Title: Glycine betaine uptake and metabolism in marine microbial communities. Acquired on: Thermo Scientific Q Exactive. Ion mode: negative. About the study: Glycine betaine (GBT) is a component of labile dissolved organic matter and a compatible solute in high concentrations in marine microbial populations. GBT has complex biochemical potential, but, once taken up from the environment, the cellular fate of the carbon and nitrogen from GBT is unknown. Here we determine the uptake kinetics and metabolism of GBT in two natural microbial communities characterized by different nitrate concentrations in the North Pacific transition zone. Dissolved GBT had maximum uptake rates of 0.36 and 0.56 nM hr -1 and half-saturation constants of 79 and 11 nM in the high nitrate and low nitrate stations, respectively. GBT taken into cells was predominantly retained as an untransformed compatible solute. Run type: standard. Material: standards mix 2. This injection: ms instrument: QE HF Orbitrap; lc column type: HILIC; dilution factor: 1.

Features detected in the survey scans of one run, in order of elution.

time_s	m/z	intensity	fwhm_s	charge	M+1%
794	61.0359	3.1e5	24	-	-
794	61.0057	2.7e5	24	-	-
794	158.0075	2.3e5	64	-	-
794	191.9752	2.1e5	8	-	-
794	125.8990	1.1e5	11	-	-
795	256.9469	1.9e5	34	-	-
797	229.0117	5.5e5	14	-	-
797	227.9965	1.9e5	7	-	-
797	214.0809	1.2e5	11	-	-
797	80.9156	1.2e5	5	-	-
798	60.9567	3.2e5	34	-	-
798	61.0073	1.8e5	18	-	-
798	61.0105	1.6e5	8	-	-
800	118.0079	9.5e4	6	-	-
802	60.9794	5.5e5	6	-	-
802	213.0732	1.7e5	50	-	-
802	242.9053	8.0e4	6	-	-
803	88.0028	1.1e5	12	-	-
804	60.9799	3.6e5	4	-	-
804	71.0127	3.0e5	19	-	-
804	190.9397	2.0e5	11	-	-
804	199.1699	1.5e5	16	-	-
805	226.9272	2.6e5	13	-	-
805	171.1384	1.2e5	28	-	-
805	61.0273	2.9e5	9	-	-
805	466.0030	1.5e5	10	-	-
806	114.9252	1.8e5	13	-	-
806	85.0283	1.4e5	6	-	-
806	228.9244	1.3e5	8	-	-
807	226.0542	2.3e5	23	-	-
807	110.0349	2.3e5	5	-	-
807	111.0189	1.6e5	10	-	-
807	284.9183	1.6e5	8	-	-
807	138.0187	1.5e5	27	-	-
807	173.0462	1.3e5	17	-	-
807	96.9589	1.3e5	14	-	-
807	249.9702	1.2e5	6	-	-
809	60.9671	5.2e5	6	-	-
809	426.0229	2.0e5	25	-	-
809	171.0057	1.1e5	12	-	-
810	166.0536	1.3e5	30	-	-
810	225.0894	1.3e5	9	-	-
810	89.0233	1.2e5	13	-	-
811	60.8696	6.6e5	8	-	-
811	238.9486	9.4e4	4	-	-
812	60.7634	1.5e5	7	-	-
812	99.0077	1.4e5	20	-	-
812	134.0463	1.1e5	8	-	-
814	282.0205	6.2e5	8	-	-
814	587.0181	1.5e5	6	-	-
815	118.0079	1.6e5	20	-	-
815	160.0509	1.5e5	11	-	-
815	100.0393	1.2e5	6	-	-
816	93.0083	1.5e5	16	-	-
816	111.0189	1.1e5	7	-	-
816	141.0006	1.1e5	13	-	-
816	185.0824	1.1e5	7	-	-
816	135.0555	9.2e4	8	-	-
817	61.0359	2.6e5	31	-	-
817	72.0079	1.4e5	13	-	-
817	172.0623	2.1e5	16	-	-
817	198.0781	1.9e5	20	-	-
817	116.0243	1.7e5	6	-	-
817	146.0351	1.5e5	12	-	-
817	187.0620	1.4e5	20	-	-
819	177.0775	2.1e5	29	-	-
819	180.9575	1.8e5	28	-	-
819	168.9807	1.1e5	5	-	-
820	133.0591	1.6e5	8	-	-
820	108.0192	1.5e5	6	-	-
820	109.9409	1.3e5	11	-	-
820	184.0069	9.2e4	9	-	-
821	105.9348	5.5e5	5	-	-
821	165.0187	3.9e5	4	-	-
821	80.0106	3.0e5	8	-	-
821	156.9423	2.3e5	37	-	-
821	71.0127	1.9e5	9	-	-
821	80.9156	1.8e5	13	-	-
821	238.9486	1.6e5	19	-	-
822	61.0170	6.4e5	8	-	-
822	61.0030	2.7e5	9	-	-
823	75.9934	5.8e5	209	-	-
823	174.9406	1.3e5	8	-	-
823	100.0394	9.9e4	9	-	-
824	184.9374	1.3e5	13	-	-
824	157.0864	1.0e5	5	-	-
825	171.1384	1.9e5	26	-	-
825	96.0080	1.8e5	15	-	-
825	213.0730	1.6e5	14	-	-
825	143.0705	1.0e5	4	-	-
826	131.0354	6.4e5	8	-	-
826	76.9902	6.2e5	246	-	-
826	163.0618	6.0e5	10	-	-
826	157.0512	5.7e5	8	-	-
826	130.0401	5.6e5	16	-	-
826	118.0401	5.3e5	9	-	-
826	96.0555	1.2e5	22	-	-
827	171.0670	4.9e5	9	-	-
827	156.0559	1.1e5	11	-	-
828	160.0508	1.5e5	5	-	-
828	138.0187	1.5e5	15	-	-
828	210.0592	1.3e5	11	-	-
828	85.0283	1.1e5	12	-	-
828	166.0616	1.1e5	9	-	-
830	65.0134	7.4e5	4	-	-
830	148.0508	6.9e5	8	-	-
830	92.0243	5.5e5	9	-	-
830	68.0130	5.5e5	12	-	-
830	136.0507	5.4e5	8	-	-
830	110.0349	3.0e5	8	-	-
830	138.0663	2.7e5	7	-	-
830	99.0189	2.2e5	4	-	-
830	125.0346	2.1e5	20	-	-
831	186.0780	3.6e5	9	-	-
831	121.0397	2.5e5	17	-	-
831	214.0802	1.3e5	34	-	-
831	119.0240	1.2e5	15	-	-
831	149.0085	1.2e5	5	-	-
832	60.8696	6.5e5	19	-	-
833	362.0512	7.5e5	15	-	-
834	272.9246	1.7e5	20	-	-
835	134.0351	7.6e5	7	-	-
835	122.0349	6.3e5	9	-	-
835	123.0553	5.9e5	7	-	-
835	150.0664	5.3e5	9	-	-
835	95.0239	4.9e5	7	-	-
835	175.0620	4.8e5	15	-	-
835	124.0506	4.8e5	8	-	-
835	162.0665	4.7e5	9	-	-
835	107.0240	4.6e5	8	-	-
835	97.0396	3.4e5	14	-	-
835	144.0558	3.0e5	11	-	-
835	111.0189	2.6e5	8	-	-
835	190.0730	2.3e5	40	-	-
835	161.0461	2.3e5	11	-	-
835	173.0826	2.3e5	19	-	-
835	116.0243	2.0e5	19	-	-
835	173.0462	1.8e5	20	-	-
835	201.0777	1.8e5	10	-	-
835	215.0740	1.4e5	50	-	-
836	94.9919	5.4e5	36	-	-
837	91.0290	8.3e5	6	-	-
837	120.0557	6.9e5	6	-	-
837	157.0513	6.4e5	6	-	-
837	82.0286	4.6e5	6	-	-
837	147.0667	4.1e5	7	-	-
837	60.9670	3.9e5	4	-	-
837	198.0781	2.2e5	17	-	-
837	187.0620	2.2e5	8	-	-
837	149.0460	2.1e5	17	-	-
837	202.0731	1.9e5	16	-	-
837	146.0716	1.8e5	8	-	-
837	88.0029	1.6e5	22	-	-
837	137.0347	1.5e5	16	-	-
837	252.9210	1.3e5	6	-	-
838	159.0668	4.8e5	11	-	-
840	176.9319	2.5e5	9	-	-
840	125.8989	1.1e5	12	-	-
840	221.0603	1.1e5	6	-	-
841	210.9078	1.4e5	6	-	-
843	61.0043	2.7e5	13	-	-
843	238.8787	1.6e5	6	-	-
844	236.9380	5.8e5	4	-	-
845	115.0026	1.9e5	8	-	-
845	116.9334	1.6e5	49	-	-
847	145.0511	6.3e5	6	-	-
847	434.8145	2.8e5	23	-	-
847	339.9046	2.1e5	18	-	-
848	97.0092	6.5e5	11	-	-
848	176.9969	4.0e5	13	-	-
848	227.9975	3.2e5	22	-	-
848	81.9520	2.7e5	15	-	-
848	198.9186	2.5e5	17	-	-
848	198.9270	2.3e5	12	-	-
849	95.9511	2.9e5	19	-	-
850	97.2049	7.8e5	9	-	-
850	292.8951	4.1e5	18	-	-
850	412.8322	3.4e5	11	-	-
850	114.9352	3.3e5	38	-	-
851	217.8973	5.4e5	13	-	-
851	129.0547	1.6e5	11	-	-
852	314.8759	3.2e5	18	-	-
852	332.8382	2.7e5	7	-	-
852	532.7692	2.0e5	17	-	-
853	227.9939	3.1e5	23	-	-
854	60.9672	6.9e5	23	-	-
854	100.9590	2.9e5	13	-	-
854	60.9790	2.6e5	39	-	-
855	61.0359	3.1e5	23	-	-
855	91.0210	2.5e5	50	-	-
855	102.0266	1.9e5	18	-	-
857	218.8936	6.7e5	15	-	-
857	60.9664	6.1e5	16	-	-
857	89.0231	2.1e5	13	-	-
858	115.0389	2.9e5	17	-	-
858	344.5417	2.8e5	10	-	-
858	98.9657	2.5e5	7	-	-
858	215.0739	2.2e5	20	-	-
858	72.9920	1.4e5	27	-	-
860	101.0597	3.7e5	37	-	-
